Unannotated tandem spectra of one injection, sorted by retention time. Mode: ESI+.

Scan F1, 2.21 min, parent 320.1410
-----
168.0630 = 1.000
172.0953 = 0.935
194.1303 = 0.587
229.9873 = 0.521
254.0696 = 0.597
265.0516 = 0.630
291.1108 = 0.945
320.1440 = 0.989
-----

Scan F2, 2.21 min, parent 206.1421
-----
76.0766 = 0.075
96.9641 = 0.109
133.0096 = 0.062
143.9951 = 0.066
145.9338 = 0.081
164.1195 = 0.053
170.1164 = 0.099
186.9558 = 0.087
188.1278 = 0.157
206.1390 = 1.000
-----

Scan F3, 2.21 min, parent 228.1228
-----
123.0816 = 0.177
170.0545 = 0.228
183.0862 = 0.269
211.0949 = 0.100
228.1260 = 1.000
-----

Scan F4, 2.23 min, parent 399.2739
-----
116.0739 = 0.144
160.0990 = 0.208
167.1037 = 0.077
204.1249 = 0.142
245.1083 = 0.092
248.1478 = 0.280
252.0984 = 0.078
292.1801 = 0.108
354.2144 = 1.000
355.2112 = 0.197
-----

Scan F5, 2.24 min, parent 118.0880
-----
113.9650 = 0.172
118.0876 = 1.000
-----

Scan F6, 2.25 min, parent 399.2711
-----
116.0685 = 0.119
160.0939 = 0.241
176.1292 = 0.093
204.1202 = 0.607
248.1481 = 0.110
292.1607 = 0.082
327.2142 = 0.083
336.2147 = 0.098
354.2099 = 1.000
355.2186 = 0.182
-----

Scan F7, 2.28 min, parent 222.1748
-----
97.9709 = 0.223
120.0802 = 0.254
123.1194 = 0.693
124.1174 = 0.251
139.9404 = 0.254
148.0355 = 0.610
162.1287 = 0.282
187.0814 = 0.149
207.0315 = 0.142
222.1721 = 1.000
-----

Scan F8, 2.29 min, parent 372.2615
-----
89.0597 = 0.077
133.0869 = 0.204
327.1997 = 0.583
328.2046 = 0.194
329.2065 = 0.037
354.2098 = 0.204
355.1797 = 0.041
355.2128 = 0.062
357.2105 = 0.041
372.2591 = 1.000
-----

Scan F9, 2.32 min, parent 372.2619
-----
90.0593 = 0.027
133.0862 = 0.034
177.1120 = 0.049
221.1372 = 0.034
239.1565 = 0.041
327.2006 = 0.691
328.2013 = 0.087
354.2160 = 0.059
357.2174 = 0.027
372.2582 = 1.000
-----

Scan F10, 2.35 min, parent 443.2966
-----
132.1034 = 0.095
160.0931 = 0.222
204.1283 = 0.253
248.1555 = 0.317
292.1667 = 0.133
370.2455 = 0.173
398.2346 = 1.000
399.2484 = 0.214
426.1481 = 0.103
428.2483 = 0.119
-----

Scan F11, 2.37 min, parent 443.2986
-----
160.0955 = 0.166
204.1220 = 0.174
248.1470 = 0.198
292.1676 = 0.114
336.1974 = 0.136
363.0533 = 0.152
370.2529 = 0.118
398.2373 = 1.000
428.2518 = 0.085
433.0409 = 0.089
-----

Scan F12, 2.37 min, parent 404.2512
-----
133.0867 = 0.905
143.1152 = 0.867
183.0395 = 0.753
201.0848 = 0.800
248.1186 = 0.753
263.1541 = 1.000
276.1300 = 0.934
290.1636 = 0.896
368.2060 = 0.762
386.2174 = 0.924
-----

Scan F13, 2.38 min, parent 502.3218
-----
132.0877 = 0.071
133.1047 = 0.071
135.0803 = 0.063
173.0997 = 0.061
247.1340 = 0.118
264.1837 = 0.059
370.2108 = 0.064
411.2573 = 0.062
451.4420 = 0.073
502.3251 = 1.000
-----

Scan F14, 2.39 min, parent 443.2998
-----
160.0984 = 0.084
204.1223 = 0.214
248.1476 = 0.121
292.1709 = 0.133
370.2422 = 0.055
371.2546 = 0.045
380.2352 = 0.046
398.2381 = 1.000
399.2377 = 0.141
400.2350 = 0.039
-----

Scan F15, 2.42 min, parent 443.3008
-----
145.0511 = 0.272
248.1089 = 0.416
322.1842 = 0.390
380.2242 = 0.598
398.2372 = 1.000
408.2196 = 0.449
426.2292 = 0.320
428.2427 = 0.326
428.2593 = 0.343
428.3337 = 0.270
-----

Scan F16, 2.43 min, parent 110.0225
-----
89.5064 = 0.893
98.5122 = 1.000
110.0222 = 0.574
-----

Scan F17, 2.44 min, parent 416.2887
-----
103.0409 = 0.026
133.0886 = 0.088
370.2482 = 0.025
371.2271 = 0.312
372.2350 = 0.044
373.2350 = 0.028
398.2383 = 0.148
399.2404 = 0.024
401.2360 = 0.067
416.2844 = 1.000
-----

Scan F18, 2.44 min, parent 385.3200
-----
103.0393 = 0.089
133.0855 = 0.099
177.1137 = 0.104
209.1660 = 0.094
227.1782 = 0.095
322.2487 = 0.221
340.2592 = 1.000
341.2614 = 0.219
368.2284 = 0.053
371.2271 = 0.842
-----

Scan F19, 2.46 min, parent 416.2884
-----
89.0630 = 0.020
133.0865 = 0.096
177.1193 = 0.029
327.2000 = 0.020
371.2265 = 0.424
372.2278 = 0.091
373.2261 = 0.019
398.2356 = 0.093
399.2328 = 0.022
416.2852 = 1.000
-----

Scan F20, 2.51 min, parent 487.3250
-----
204.1241 = 0.369
248.1505 = 0.385
292.1751 = 0.268
336.2042 = 0.154
414.2715 = 0.098
424.2574 = 0.114
425.2585 = 0.095
442.2656 = 1.000
443.2645 = 0.243
444.2770 = 0.085
-----

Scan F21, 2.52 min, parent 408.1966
-----
154.0930 = 0.254
175.1164 = 0.170
182.1272 = 0.184
205.0795 = 0.227
247.0695 = 0.227
282.9885 = 0.251
341.2403 = 0.311
349.1826 = 0.938
366.1969 = 0.165
408.1934 = 1.000
-----

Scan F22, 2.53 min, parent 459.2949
-----
116.0737 = 0.050
204.1225 = 0.106
248.1501 = 0.194
292.1770 = 0.172
412.2608 = 0.048
414.2755 = 0.053
424.2550 = 0.097
442.2634 = 1.000
443.2658 = 0.215
444.2761 = 0.045
-----

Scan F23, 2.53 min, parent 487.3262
-----
160.0969 = 0.175
204.1203 = 0.206
234.1364 = 0.173
248.1477 = 0.180
264.1812 = 0.172
292.1759 = 0.422
424.2449 = 0.165
442.2653 = 1.000
443.2714 = 0.291
472.2731 = 0.428
-----

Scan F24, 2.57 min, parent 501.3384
-----
160.0969 = 0.187
174.1135 = 0.398
204.1216 = 0.399
218.1391 = 0.425
248.1507 = 0.187
262.1644 = 0.292
456.2809 = 0.688
458.2914 = 0.295
486.2896 = 1.000
487.2967 = 0.305
-----

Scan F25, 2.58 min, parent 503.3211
-----
204.1229 = 0.213
218.1390 = 0.114
248.1500 = 0.133
262.1662 = 0.146
292.1725 = 0.208
336.2029 = 0.183
456.2776 = 0.192
457.2824 = 0.093
486.2901 = 1.000
487.2946 = 0.303
-----

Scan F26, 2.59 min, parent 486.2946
-----
204.1232 = 0.245
248.1525 = 0.333
292.1779 = 0.175
336.2004 = 0.172
337.2011 = 0.144
380.2247 = 0.083
442.2676 = 0.158
458.2937 = 0.075
470.2568 = 0.090
486.2926 = 1.000
-----

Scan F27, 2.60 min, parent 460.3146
-----
133.0848 = 0.069
177.1113 = 0.035
221.1372 = 0.017
414.2679 = 0.028
415.2541 = 0.301
416.2586 = 0.061
442.2677 = 0.172
443.2173 = 0.020
443.2703 = 0.039
460.3113 = 1.000
-----

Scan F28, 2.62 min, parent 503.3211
-----
160.0970 = 0.098
204.1221 = 0.136
248.1504 = 0.305
292.1752 = 0.234
336.2020 = 0.197
380.2257 = 0.061
458.2976 = 0.080
468.2749 = 0.055
486.2901 = 1.000
487.2923 = 0.313
-----

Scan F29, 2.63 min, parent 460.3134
-----
103.0392 = 0.449
133.0866 = 0.419
197.1241 = 0.313
397.2051 = 0.452
416.2543 = 0.438
425.2464 = 0.408
440.2579 = 0.309
442.2581 = 1.000
443.2030 = 0.640
443.2679 = 0.485
-----

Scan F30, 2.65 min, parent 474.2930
-----
133.0871 = 0.408
157.0530 = 0.099
205.0854 = 0.131
338.0964 = 0.094
456.2789 = 0.521
456.3460 = 0.122
457.2892 = 0.180
459.2786 = 1.000
460.2832 = 0.128
471.7689 = 0.106
-----

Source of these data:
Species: Homo sapiens
Instrument: maXis
Preparation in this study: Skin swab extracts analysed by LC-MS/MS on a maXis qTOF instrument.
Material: skin swab extract
Project: skin swabs
Tags: skin swabs, lesions
Repository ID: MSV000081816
